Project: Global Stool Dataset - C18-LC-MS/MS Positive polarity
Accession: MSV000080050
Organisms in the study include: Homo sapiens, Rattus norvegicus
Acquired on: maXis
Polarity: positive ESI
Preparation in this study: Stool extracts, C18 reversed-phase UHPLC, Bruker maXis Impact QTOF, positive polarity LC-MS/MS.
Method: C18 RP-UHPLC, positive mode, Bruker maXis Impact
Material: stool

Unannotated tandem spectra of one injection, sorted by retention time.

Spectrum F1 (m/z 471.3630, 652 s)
<pre>
• 471.3627/1000
• 321.2856/101
• 469.3430/45
• 322.2944/23
• 161.1002/17
• 155.0171/17
• 214.2187/15
• 151.0765/15
• 173.0652/15
• 453.3156/14
• 322.2505/14
• 136.0928/13
• 433.3698/13
• 74.0776/12
• 251.1895/12
• 447.9271/12
• 80.8749/12
• 171.0625/12
• 171.8407/12
• 161.1447/12
• 173.1408/12
• 209.1260/12
• 293.2831/12
• 309.1828/11
• 349.9701/11
• 162.1044/11
• 213.1402/11
• 464.7246/11
</pre>

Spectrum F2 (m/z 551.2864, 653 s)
<pre>
• 551.2877/1000
• 523.2910/415
• 524.2940/157
• 495.2952/127
• 451.2672/76
• 536.2640/64
• 496.2980/43
• 508.2654/40
• 423.2694/35
• 452.2677/32
• 525.2949/28
• 449.2484/27
• 477.2506/26
• 507.2584/25
• 463.2341/24
• 450.2597/22
• 421.2568/21
• 436.2454/19
• 478.2545/18
• 537.2695/18
• 424.2769/18
• 509.2630/17
• 505.2950/14
• 408.2433/14
• 522.2857/14
• 525.3597/13
• 435.2339/13
• 437.2435/13
</pre>

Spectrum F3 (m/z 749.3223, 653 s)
<pre>
• 749.3223/1000
• 578.1768/908
• 377.1496/887
• 579.1815/638
• 395.1627/559
• 548.2936/558
• 547.2849/342
• 590.4408/253
• 580.1844/203
• 240.0133/196
• 194.1337/192
• 431.3702/176
• 358.2774/173
• 264.1618/167
• 378.1530/148
• 413.8167/139
• 377.2518/138
• 358.7802/137
• 198.1335/134
• 225.0209/133
• 151.0795/126
• 396.1619/126
• 471.3624/116
• 224.0175/115
• 413.3169/110
• 591.4460/103
• 549.3004/102
• 367.1646/100
</pre>

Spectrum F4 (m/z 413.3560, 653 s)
<pre>
• 151.0812/1000
• 191.1134/791
• 177.0987/607
• 205.1298/299
• 203.1143/185
• 198.1367/169
• 135.0856/159
• 135.1234/154
• 178.0968/135
• 217.1291/123
• 377.2509/121
• 165.0967/118
• 189.1243/116
• 159.0831/112
• 218.1311/106
• 175.0784/102
• 189.0959/98
• 171.0131/97
• 152.0844/96
• 163.0787/90
• 207.1403/88
• 137.0661/88
• 378.2509/84
• 335.2364/82
• 190.1047/75
• 259.1432/74
• 202.1067/72
• 264.1732/72
</pre>

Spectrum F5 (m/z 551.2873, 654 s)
<pre>
• 551.2866/1000
• 523.2915/421
• 495.2935/148
• 524.2947/132
• 536.2602/72
• 451.2683/60
• 496.2959/48
• 508.2668/43
• 423.2690/41
• 450.2582/31
• 525.3004/30
• 436.2450/28
• 522.2800/23
• 477.2477/22
• 463.2283/21
• 449.2496/20
• 537.2665/20
• 421.2531/19
• 435.2408/19
• 533.2715/18
• 535.2582/18
• 507.2604/17
• 478.2530/16
• 411.3730/15
• 408.2487/14
• 452.2703/13
• 534.2664/13
• 505.2776/12
</pre>

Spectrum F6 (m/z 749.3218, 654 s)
<pre>
• 749.3229/1000
• 377.1486/761
• 579.1827/648
• 578.1787/614
• 395.1631/573
• 592.4526/412
• 548.2938/373
• 378.1534/308
• 547.2867/308
• 431.3660/268
• 225.0246/219
• 549.3000/209
• 240.0147/199
• 471.3619/178
• 580.1840/178
• 608.4612/177
• 194.1303/165
• 455.3315/128
• 126.0942/127
• 396.1619/127
• 590.4441/123
• 591.4434/121
• 472.3585/120
• 451.3323/114
• 151.0802/112
• 417.3465/97
• 581.1870/96
• 368.1704/95
</pre>

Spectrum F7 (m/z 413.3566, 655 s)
<pre>
• 151.0806/1000
• 191.1134/484
• 177.0973/322
• 205.1338/309
• 137.0640/175
• 231.1467/169
• 189.1283/158
• 165.1002/152
• 188.0784/152
• 98.9826/148
• 128.0616/143
• 150.1035/132
• 152.0873/127
• 217.1278/122
• 123.0834/115
• 355.2196/110
• 145.1044/108
• 189.1663/106
• 284.0699/102
• 167.1060/100
• 198.1267/100
• 109.0724/93
• 137.0996/93
• 217.0119/93
• 129.0623/92
• 199.1066/91
• 149.1479/89
• 162.0714/89
</pre>

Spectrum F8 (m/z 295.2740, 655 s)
<pre>
• 113.0647/1000
• 95.0533/250
• 95.0887/196
• 108.0829/195
• 121.1049/157
• 215.1097/147
• 119.9579/143
• 139.0583/143
• 293.1863/136
• 118.9745/131
• 126.0584/131
• 235.1412/129
• 179.1050/127
• 147.1175/126
• 168.0779/126
• 91.0585/124
• 189.0977/124
• 119.0938/122
• 295.2765/122
• 135.1230/120
• 160.9598/120
• 149.1410/117
• 165.1555/117
• 122.8695/115
• 163.0902/115
• 169.1904/115
• 249.0547/113
• 136.0950/110
</pre>

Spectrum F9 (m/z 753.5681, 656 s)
<pre>
• 592.4573/1000
• 593.4616/624
• 610.4705/264
• 165.0966/175
• 717.5521/132
• 321.2512/110
• 611.4648/100
• 718.5551/80
• 457.3426/79
• 594.4687/70
• 455.3304/64
• 328.1716/62
• 610.5364/54
• 532.4388/52
• 455.1158/51
• 471.3627/51
• 205.1321/49
• 456.3260/49
• 751.6118/47
• 155.0763/46
• 425.3522/45
• 455.3630/44
• 658.5266/44
• 396.1634/42
• 344.2431/40
• 627.4850/40
• 166.0902/39
• 736.5814/38
</pre>

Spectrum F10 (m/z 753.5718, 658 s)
<pre>
• 592.4596/1000
• 593.4623/390
• 610.4673/187
• 165.0968/117
• 457.3471/107
• 455.3297/105
• 717.5468/102
• 321.2490/100
• 594.4607/80
• 718.5525/72
• 612.4865/66
• 425.3486/64
• 453.4002/54
• 611.4711/49
• 426.3651/48
• 470.1267/45
• 627.4684/45
• 437.1026/44
• 590.4438/41
• 293.1953/40
• 458.3428/40
• 427.3651/39
• 750.3193/37
• 419.1127/36
• 455.1153/36
• 456.3367/36
• 166.0931/36
• 626.4557/36
</pre>

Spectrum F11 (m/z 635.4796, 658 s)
<pre>
• 321.2508/1000
• 355.2289/581
• 337.2213/386
• 373.2420/329
• 635.4760/289
• 322.2549/252
• 335.2693/226
• 633.3542/215
• 335.1344/184
• 338.2307/151
• 337.2589/127
• 335.2274/109
• 374.2454/104
• 339.2163/104
• 633.4404/103
• 242.0611/81
• 341.2616/78
• 343.1245/78
• 336.2701/73
• 283.1002/72
• 619.3975/72
• 334.2558/70
• 327.2518/67
• 165.0996/62
• 374.1549/62
• 435.2191/62
• 239.1340/61
• 233.2402/61
</pre>

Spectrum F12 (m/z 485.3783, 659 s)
<pre>
• 485.3786/1000
• 321.2907/408
• 483.3660/299
• 355.2276/203
• 373.2502/199
• 337.2152/167
• 322.2905/160
• 482.4072/116
• 397.0892/101
• 343.2350/100
• 465.4145/100
• 345.1158/97
• 183.1367/95
• 228.1140/94
• 215.0779/92
• 177.1077/90
• 277.2899/90
• 175.1562/89
• 187.1504/89
• 147.1255/86
• 155.9905/86
• 187.0226/86
• 369.1846/86
• 113.0742/85
• 330.0296/85
• 368.1389/85
• 177.1394/84
• 367.1917/84
</pre>

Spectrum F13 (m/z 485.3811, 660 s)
<pre>
• 485.3801/1000
• 483.3622/428
• 321.2924/319
• 119.0918/137
• 147.1232/122
• 337.2165/120
• 133.1042/110
• 471.3519/109
• 359.1668/104
• 194.0327/103
• 482.3964/96
• 482.4391/94
• 274.2071/92
• 322.2880/89
• 403.3645/89
• 233.0765/86
• 98.9917/85
• 150.0258/85
• 172.9893/85
• 173.1567/85
• 231.1353/85
• 482.3552/85
• 267.1498/83
• 465.3251/83
• 175.1635/82
• 375.2174/82
• 147.0894/80
• 189.1081/79
</pre>

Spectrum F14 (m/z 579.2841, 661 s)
<pre>
• 535.2918/1000
• 536.2930/490
• 537.3018/156
• 579.2866/100
• 506.2497/74
• 447.2377/59
• 535.4008/39
• 489.2857/34
• 507.2864/32
• 517.2852/30
• 507.2977/26
• 538.3057/23
• 296.1225/23
• 509.2921/22
• 434.2254/21
• 490.2880/21
</pre>

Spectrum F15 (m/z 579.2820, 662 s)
<pre>
• 535.2917/1000
• 536.2925/319
• 537.3023/179
• 538.3093/77
• 579.2827/29
• 489.2806/28
• 447.2323/28
• 506.2509/28
• 507.2536/22
</pre>

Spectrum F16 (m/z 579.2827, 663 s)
<pre>
• 535.2918/1000
• 537.3049/468
• 536.2934/362
• 538.3076/143
• 506.2512/45
• 539.3107/35
• 447.2377/32
• 507.3006/30
• 489.2855/29
• 507.2552/28
• 508.2667/26
• 435.2322/25
• 536.3702/22
• 463.2611/21
• 517.2815/21
• 462.2599/20
</pre>

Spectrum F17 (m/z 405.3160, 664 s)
<pre>
• 151.0815/1000
• 152.0847/128
• 191.1136/119
• 205.1294/42
• 177.0980/37
• 123.0848/37
• 192.1176/25
</pre>

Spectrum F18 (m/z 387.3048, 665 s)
<pre>
• 191.1131/1000
• 151.0814/527
• 177.0975/223
• 192.1150/223
• 205.1290/209
• 175.1179/171
• 135.0852/116
• 201.1348/114
• 269.1970/110
• 326.1588/104
• 123.0848/103
• 203.1782/90
• 163.1194/89
• 152.0883/89
• 161.0990/87
• 385.2997/86
• 190.1102/79
• 199.0366/77
• 189.0313/76
• 145.1102/72
• 157.1171/72
• 166.0980/68
• 305.1763/68
• 116.9904/67
• 121.1036/65
• 173.1434/65
• 109.1075/64
• 187.1204/63
</pre>

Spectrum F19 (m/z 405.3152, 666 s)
<pre>
• 151.0815/1000
• 191.1135/130
• 152.0844/108
• 123.0855/44
• 205.1303/40
• 175.1176/23
• 177.0968/22
</pre>

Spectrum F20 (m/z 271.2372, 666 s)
<pre>
• 151.0818/1000
• 155.0055/292
• 152.0839/290
• 133.1071/264
• 107.0871/243
• 141.0055/230
• 123.0871/201
• 147.1158/186
• 189.0122/182
• 105.0706/170
• 145.1095/170
• 147.0868/162
• 187.0081/159
• 97.0668/157
• 215.1536/152
• 116.9883/151
• 258.2159/149
• 148.0899/143
• 175.0002/138
• 145.0295/131
• 175.1159/131
• 217.1744/126
• 93.0725/125
• 192.1542/120
• 138.1387/118
• 196.1352/118
• 195.0806/117
• 197.1293/117
</pre>

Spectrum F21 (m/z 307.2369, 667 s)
<pre>
• 307.2354/1000
• 201.1725/273
• 185.1435/221
• 159.1217/178
• 121.1068/171
• 174.1451/167
• 133.1074/151
• 105.0734/141
• 131.0901/138
• 233.2098/134
• 107.0885/126
• 220.2096/120
• 259.2201/120
• 305.2528/116
• 95.0916/109
• 150.0329/105
• 147.1211/101
• 203.1836/101
• 244.2255/101
• 212.8767/98
• 199.1635/94
• 98.0465/93
• 177.1658/93
• 180.1127/91
• 269.1318/91
• 137.0847/90
• 165.0994/88
• 229.1930/88
</pre>

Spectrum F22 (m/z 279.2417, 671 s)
<pre>
• 149.0305/1000
• 95.0901/540
• 109.1049/371
• 131.0876/295
• 145.1076/278
• 107.0904/276
• 123.1186/274
• 279.2386/236
• 149.1373/219
• 135.1222/205
• 173.1436/202
• 105.0738/198
• 150.0330/190
• 129.0760/184
• 119.0908/176
• 161.1377/160
• 52.9932/145
• 121.1037/138
• 96.0921/135
• 213.9309/135
• 225.0650/131
• 98.1056/129
• 147.0846/129
• 127.0828/124
• 117.0652/122
• 111.0815/121
• 219.2227/121
• 156.8980/119
</pre>

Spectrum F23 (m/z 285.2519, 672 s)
<pre>
• 223.1301/1000
• 253.1385/594
• 216.1246/566
• 145.1082/480
• 95.0880/414
• 109.1058/383
• 201.0630/354
• 113.1047/343
• 215.1508/311
• 209.1134/300
• 133.1050/286
• 159.1208/286
• 159.0828/277
• 207.2151/274
• 201.1360/268
• 232.1365/263
• 121.1069/254
• 224.1335/248
• 224.1891/243
• 225.1097/243
• 119.0983/240
• 147.1215/240
• 173.1373/240
• 156.9627/234
• 141.1359/228
• 172.0702/226
• 208.1094/226
• 186.0859/220
</pre>

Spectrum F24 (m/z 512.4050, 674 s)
<pre>
• 142.0309/1000
• 149.1395/139
• 109.1066/121
• 233.2340/119
• 475.4080/116
• 147.1188/105
• 273.2607/104
• 135.1216/103
• 369.3642/99
• 370.3722/96
• 122.1194/92
• 393.2047/91
• 454.2893/89
• 318.3939/88
• 137.1392/85
• 389.1788/85
• 187.1584/80
• 144.0339/79
• 453.3535/78
• 141.0981/77
• 204.1967/77
• 315.2132/77
• 201.1736/75
• 326.2664/75
• 95.1047/74
• 155.0213/73
• 294.3239/73
• 163.1506/72
</pre>

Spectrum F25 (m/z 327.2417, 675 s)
<pre>
• 327.2428/1000
• 95.0873/167
• 119.0926/156
• 174.9951/123
• 213.0508/107
• 303.1889/106
• 285.1829/104
• 192.1433/100
• 159.1243/99
• 192.8770/99
• 145.1045/97
• 205.8790/96
• 171.0039/94
• 210.1996/94
• 162.0968/93
• 185.1369/93
• 187.1192/92
• 172.0024/90
• 165.0254/89
• 165.1199/89
• 189.0560/89
• 257.1791/89
• 310.2289/89
• 143.0433/87
• 198.1438/87
• 126.9753/86
• 286.8981/86
• 121.1031/83
</pre>

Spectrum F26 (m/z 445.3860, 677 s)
<pre>
• 165.0974/1000
• 166.1014/132
• 203.1144/113
• 137.1010/62
• 177.0979/58
• 189.0982/40
• 427.3718/34
• 149.1004/34
• 231.1482/33
• 191.1145/24
• 217.1308/23
</pre>

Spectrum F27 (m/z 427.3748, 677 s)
<pre>
• 165.0975/1000
• 203.1144/379
• 189.0985/362
• 151.0831/339
• 166.1034/157
• 191.1152/156
• 205.1243/137
• 177.0996/133
• 231.1494/105
• 204.1135/104
• 361.2896/94
• 217.1618/92
• 150.1098/89
• 165.1298/87
• 119.0616/81
• 161.1404/81
• 109.1030/79
• 193.1700/75
• 175.1175/74
• 155.0983/73
• 197.0572/73
• 149.0995/71
• 189.1821/69
• 262.2184/68
• 177.1732/67
• 103.0694/66
• 117.9645/65
• 191.1807/63
</pre>

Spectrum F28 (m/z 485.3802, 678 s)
<pre>
• 485.3795/1000
• 482.3920/95
• 483.3568/94
• 121.1070/77
• 229.2026/67
• 99.0521/54
• 57.9106/48
• 151.0807/47
• 297.8255/44
• 343.2372/44
• 311.8738/43
• 218.0210/42
• 482.8409/40
• 186.9279/40
• 479.2615/39
• 239.1889/39
• 113.0660/38
• 265.8101/38
• 325.0047/38
• 386.1819/38
• 147.1186/37
• 177.1371/37
• 203.1808/37
• 235.1572/37
• 337.2774/36
• 368.8074/36
• 365.2505/36
• 462.8379/36
</pre>

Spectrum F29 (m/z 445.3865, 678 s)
<pre>
• 165.0974/1000
• 166.1001/107
• 203.1148/102
• 137.1003/83
• 177.0994/81
• 189.0986/56
• 149.1041/52
• 191.1163/43
• 165.0619/32
• 109.1063/29
• 221.1282/24
• 217.1323/24
• 190.1064/23
• 443.3513/22
</pre>

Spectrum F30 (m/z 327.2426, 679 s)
<pre>
• 327.2454/1000
• 263.2461/174
• 143.0982/126
• 186.9976/126
• 308.2672/121
• 145.1098/118
• 189.1187/115
• 149.1313/113
• 124.1179/111
• 243.9012/110
• 307.2361/110
• 125.1031/108
• 190.9936/108
• 299.2609/108
• 312.0245/108
• 189.0973/106
• 121.1076/105
• 229.2204/100
• 183.9259/98
• 267.2832/98
• 139.0094/96
• 165.2095/96
• 183.9771/96
• 315.1221/96
• 174.8980/95
• 235.0717/95
• 285.1772/95
• 311.2876/95
</pre>

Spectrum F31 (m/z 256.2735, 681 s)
<pre>
• 256.2738/1000
• 117.9645/340
• 125.1010/153
• 131.9373/109
• 115.9685/108
• 143.1292/108
• 116.9778/97
• 189.1329/97
• 192.8817/96
• 205.0673/96
• 113.9788/94
• 114.0934/94
• 140.9893/94
• 174.1418/94
• 97.0005/93
• 175.0822/93
• 189.8717/93
• 214.2237/93
• 109.0982/91
• 116.1130/91
• 145.0955/91
• 178.0908/91
• 215.8924/91
• 158.1606/90
• 195.0505/90
• 210.8935/90
• 128.0349/88
• 186.1948/87
</pre>

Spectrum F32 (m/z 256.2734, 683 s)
<pre>
• 256.2731/1000
• 116.1144/129
• 115.9708/110
• 102.0930/88
• 119.9613/70
• 200.2052/66
• 128.9669/61
• 234.9165/58
• 233.9142/57
• 117.9667/56
• 129.9313/56
• 155.0934/56
• 86.1108/54
• 172.0848/53
• 254.2078/53
• 153.1292/53
• 116.9864/52
• 130.1316/52
• 141.0017/52
• 214.2600/52
• 114.9655/51
• 118.9424/51
• 158.1682/51
• 111.0796/48
• 146.9234/48
• 215.8891/48
• 252.1046/48
• 131.0037/48
</pre>

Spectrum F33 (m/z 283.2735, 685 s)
<pre>
• 95.0908/1000
• 201.0566/912
• 201.1278/868
• 97.0711/750
• 149.1384/731
• 123.1192/719
• 147.1205/675
• 135.1230/644
• 238.8897/638
• 171.0852/625
• 121.1055/594
• 223.1318/519
• 231.9162/481
• 95.0140/475
• 197.1356/475
• 225.1352/475
• 202.1079/462
• 228.9049/456
• 230.1457/456
• 96.0963/450
• 245.0814/450
• 213.1312/438
• 169.1053/431
• 171.1214/431
• 215.8943/431
• 210.8896/425
• 135.0841/412
• 139.1151/412
</pre>

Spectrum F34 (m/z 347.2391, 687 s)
<pre>
• 143.0230/1000
• 105.0051/685
• 133.0370/377
• 115.0261/371
• 161.0328/181
• 89.0058/135
• 117.0210/102
• 144.0257/98
• 116.0232/88
• 216.9942/86
• 161.0599/83
• 233.2289/83
• 116.9414/76
• 129.1102/76
• 133.0645/75
• 182.9544/75
• 96.8910/73
• 161.0993/71
• 203.0827/69
• 134.0718/68
• 285.1979/68
• 286.2059/65
• 135.0839/64
• 162.0366/64
• 251.1116/64
• 202.1433/63
• 150.9382/62
• 207.0593/60
</pre>

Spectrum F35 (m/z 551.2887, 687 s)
<pre>
• 551.2886/1000
• 549.2829/281
• 329.2331/197
• 523.2812/179
• 549.4213/174
• 548.5344/172
• 247.0334/166
• 462.2357/146
• 548.5170/139
• 301.1903/137
• 335.8848/135
• 352.9028/134
• 148.9423/130
• 464.2395/130
• 144.1004/127
• 189.8309/127
• 390.2242/127
• 171.1214/122
• 149.0393/119
• 283.2174/117
• 187.1521/115
• 259.1946/115
• 318.1788/115
• 120.0856/114
• 447.2433/114
• 450.2596/114
• 496.3106/112
• 216.9919/110
</pre>

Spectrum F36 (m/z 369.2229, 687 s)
<pre>
• 369.2218/1000
• 327.2448/179
• 235.0063/124
• 186.9870/111
• 216.9937/108
• 321.1067/108
• 285.1443/107
• 137.0612/105
• 298.0758/101
• 309.1450/101
• 285.2075/100
• 64.9383/98
• 154.9969/98
• 311.8912/98
• 241.2066/97
• 245.2740/97
• 145.0164/95
• 173.0216/94
• 240.0195/93
• 144.9709/91
• 232.0673/91
• 165.1304/90
• 201.0254/90
• 177.0630/87
• 209.0919/87
• 229.0490/87
• 284.7646/87
• 287.8286/87
</pre>

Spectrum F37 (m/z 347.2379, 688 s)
<pre>
• 105.0050/1000
• 143.0225/884
• 133.0380/834
• 119.0207/202
• 115.0256/199
• 110.9832/172
• 161.0323/169
• 89.0092/157
• 309.2347/153
• 106.0061/136
• 84.9948/106
• 121.0545/101
• 143.0518/101
• 119.0399/98
• 107.0853/96
• 201.0874/93
• 144.0247/90
• 109.1086/85
• 273.0959/85
• 135.0346/84
• 204.0069/84
• 105.0400/81
• 152.1516/81
• 117.0233/80
• 173.1364/80
• 163.0780/78
• 202.1656/78
• 164.9286/77
</pre>

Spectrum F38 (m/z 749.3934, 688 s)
<pre>
• 369.2213/1000
• 401.2808/797
• 370.2251/333
• 402.2869/275
• 713.5206/126
• 331.1327/116
• 275.0722/108
• 165.1007/107
• 403.1634/105
• 180.1111/94
• 219.0036/89
• 608.4443/85
• 247.0503/84
• 715.5063/84
• 216.9852/82
• 220.9863/82
• 222.9938/76
• 405.1548/76
• 329.1219/75
• 234.9637/75
• 371.2169/74
• 231.0096/73
• 677.3643/70
• 590.4427/68
• 370.3396/67
• 405.3125/66
• 404.1659/65
• 678.3531/65
</pre>

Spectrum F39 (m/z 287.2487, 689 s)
<pre>
• 287.2514/1000
• 145.1062/423
• 147.1214/418
• 269.2395/409
• 285.2394/364
• 213.1742/344
• 201.0616/331
• 105.0733/307
• 157.1072/295
• 143.0907/275
• 199.1548/271
• 171.1272/262
• 163.1188/257
• 133.1066/252
• 109.1046/251
• 161.1382/244
• 143.0515/235
• 185.1422/224
• 227.1874/220
• 137.1376/201
• 235.9079/198
• 215.8965/176
• 173.1394/172
• 155.0935/171
• 222.8791/168
• 93.0759/161
• 107.0892/161
• 135.1222/160
</pre>

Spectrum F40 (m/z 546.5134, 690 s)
<pre>
• 521.2737/1000
• 546.5115/823
• 433.2228/309
• 528.4987/300
• 493.2777/277
• 163.1569/247
• 421.2524/225
• 529.4999/223
• 522.2865/195
• 475.2328/168
• 503.2650/168
• 171.1273/162
• 422.2429/149
• 299.1926/130
• 447.2265/124
• 461.2193/124
• 272.8838/122
• 315.9347/120
• 280.9037/117
• 531.2524/111
• 300.9176/110
• 322.2815/108
• 304.7018/107
• 449.2855/107
• 305.1426/105
• 164.0799/104
• 353.9222/104
• 521.3881/104
</pre>

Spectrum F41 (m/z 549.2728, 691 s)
<pre>
• 549.2719/1000
• 521.2776/469
• 522.2795/171
• 421.2523/92
• 493.2789/83
• 447.2371/77
• 531.2683/57
• 547.5199/53
• 523.2849/48
• 461.2137/43
• 293.1824/43
• 449.2547/43
• 433.2258/41
• 420.2509/38
• 546.5071/35
• 478.2541/34
• 450.3022/33
• 434.2406/32
• 509.2852/31
• 475.2430/30
• 494.2905/28
• 495.2825/27
• 524.2872/26
• 521.3411/25
• 327.2234/24
• 492.2216/24
• 448.2454/24
• 503.2659/24
</pre>

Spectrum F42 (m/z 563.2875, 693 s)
<pre>
• 563.2875/1000
• 504.2774/130
• 501.1628/58
• 544.1352/44
• 526.6718/41
• 196.0649/40
• 180.7799/39
• 561.4341/38
• 202.1004/37
• 526.6033/37
• 209.1291/36
• 342.3631/34
• 445.3441/34
• 173.9869/34
• 477.2005/34
• 133.1065/33
• 237.1608/33
• 291.9200/32
• 537.3617/32
• 329.2323/32
• 491.2631/32
• 308.2368/31
• 544.0195/31
• 317.2037/31
• 398.0606/31
• 159.1219/30
• 327.9927/30
• 146.1123/30
</pre>

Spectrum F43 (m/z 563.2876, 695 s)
<pre>
• 563.2887/1000
• 504.2694/200
• 500.1612/154
• 165.0955/130
• 561.4352/116
• 126.0990/101
• 299.2024/100
• 249.1917/97
• 325.1075/97
• 561.3825/97
• 313.1668/90
• 236.9498/84
• 560.3682/84
• 151.1163/83
• 326.1237/83
• 141.0795/82
• 402.3277/81
• 137.1130/79
• 341.2095/78
• 433.1425/78
• 201.0902/77
• 296.9431/76
• 194.1271/74
• 333.1721/74
• 338.2272/74
• 503.2624/74
• 286.1516/73
• 537.2881/73
</pre>

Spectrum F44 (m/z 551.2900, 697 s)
<pre>
• 551.2897/1000
• 523.2932/348
• 524.2968/111
• 495.2968/71
• 423.2704/43
• 463.2321/40
• 435.2352/38
• 496.3014/26
• 477.2483/22
• 451.2687/22
• 494.2493/22
• 421.2231/21
• 525.2977/18
• 449.2521/17
• 424.2765/17
• 505.2817/15
• 450.2609/14
• 422.2628/14
• 533.2818/14
• 549.2742/13
• 436.2415/12
• 478.2575/12
• 452.2798/9
• 464.2380/8
• 522.2628/8
• 523.3724/8
</pre>

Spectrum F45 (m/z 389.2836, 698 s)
<pre>
• 389.2861/1000
• 119.0901/120
• 120.0878/108
• 151.0851/98
• 200.1053/94
• 387.2627/94
• 95.0179/89
• 184.9928/89
• 228.2197/88
• 235.0906/88
• 177.1057/87
• 361.2877/84
• 138.0622/83
• 280.8741/82
• 152.1152/81
• 257.1068/79
• 161.1352/78
• 151.0653/76
• 215.1837/76
• 231.0106/76
• 346.2478/76
• 163.1520/74
• 145.0742/73
• 166.1925/73
• 195.1647/73
• 161.0211/72
• 268.1263/72
• 99.0830/71
</pre>

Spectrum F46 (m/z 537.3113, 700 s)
<pre>
• 537.3110/1000
• 509.3142/340
• 510.3150/147
• 437.2888/96
• 522.2844/54
• 449.2569/41
• 508.2685/36
• 521.2806/33
• 436.2778/32
• 438.2916/31
• 511.3199/31
• 435.2703/26
• 463.2678/24
• 494.2845/24
• 523.2903/23
• 422.2628/23
• 421.2598/16
• 187.0694/13
• 465.3188/13
• 423.2701/13
• 493.2487/13
• 407.2380/12
• 464.2721/12
• 450.2592/11
• 466.3251/9
• 464.3136/9
• 418.2269/8
• 213.1480/8
</pre>

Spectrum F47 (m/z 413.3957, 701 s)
<pre>
• 149.1028/1000
• 189.1352/445
• 150.1073/131
• 175.1175/114
• 203.1522/74
• 190.1372/65
• 174.1117/53
• 189.1684/47
• 171.1217/37
• 161.0980/36
• 151.0813/34
• 150.1301/26
• 121.1050/26
• 188.1247/25
• 188.0337/25
• 105.0754/24
• 93.0796/22
</pre>

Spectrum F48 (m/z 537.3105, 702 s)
<pre>
• 537.3103/1000
• 509.3135/345
• 510.3168/131
• 437.2882/107
• 522.2842/78
• 508.2680/39
• 438.2923/32
• 511.3188/30
• 449.2521/28
• 463.2681/27
• 523.2906/26
• 422.2646/25
• 436.2807/24
• 521.2781/23
• 435.2696/23
• 494.2892/20
• 407.2402/14
• 493.2463/13
• 465.3218/13
• 450.2542/12
• 421.2605/10
• 464.2728/10
• 507.2612/9
• 423.2664/9
• 495.2892/8
• 450.2959/7
• 439.3008/7
</pre>

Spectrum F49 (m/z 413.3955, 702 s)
<pre>
• 149.1026/1000
• 189.1353/500
• 175.1181/155
• 150.1039/106
• 190.1390/69
• 121.1046/56
• 203.1515/56
• 161.1398/55
• 135.1188/52
• 174.1118/52
• 413.3932/46
• 151.0783/45
• 119.0894/40
• 317.2608/40
• 121.0197/34
• 411.4948/34
• 212.0113/32
• 148.9666/29
• 231.0575/29
• 253.1318/29
• 100.9516/29
• 109.1045/29
• 255.1789/28
• 166.1003/28
• 238.8912/28
• 369.2319/28
• 89.8923/27
• 325.2060/27
</pre>

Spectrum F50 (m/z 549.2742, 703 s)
<pre>
• 549.2738/1000
• 521.2773/68
• 490.2583/53
• 523.2913/35
• 491.2620/24
• 522.2781/23
• 462.2642/17
• 506.2548/15
• 461.2537/14
• 477.2426/12
• 495.2960/12
• 524.2975/12
• 476.2465/11
• 477.2878/10
• 493.2799/10
• 449.2901/9
• 461.2168/9
• 447.2360/9
• 534.2480/8
• 423.2649/8
• 461.2485/8
• 433.2415/7
• 448.2322/7
• 547.5118/6
• 507.2519/6
• 433.2246/6
• 121.1028/6
• 475.2319/6
</pre>

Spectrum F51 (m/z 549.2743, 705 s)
<pre>
• 549.2740/1000
• 521.2783/66
• 490.2587/50
• 523.2886/36
• 522.2773/27
• 477.2881/20
• 491.2595/19
• 461.2463/16
• 462.2593/14
• 476.2437/12
• 506.2422/11
• 449.2842/10
• 478.2685/10
• 477.2433/9
• 524.2882/9
• 507.2568/9
• 433.2245/8
• 450.2953/8
• 463.2643/7
• 489.2471/7
• 423.2762/7
• 495.2985/6
• 435.2315/6
• 533.2705/6
• 475.2361/6
• 520.2332/6
• 419.2307/5
• 447.2482/5
</pre>
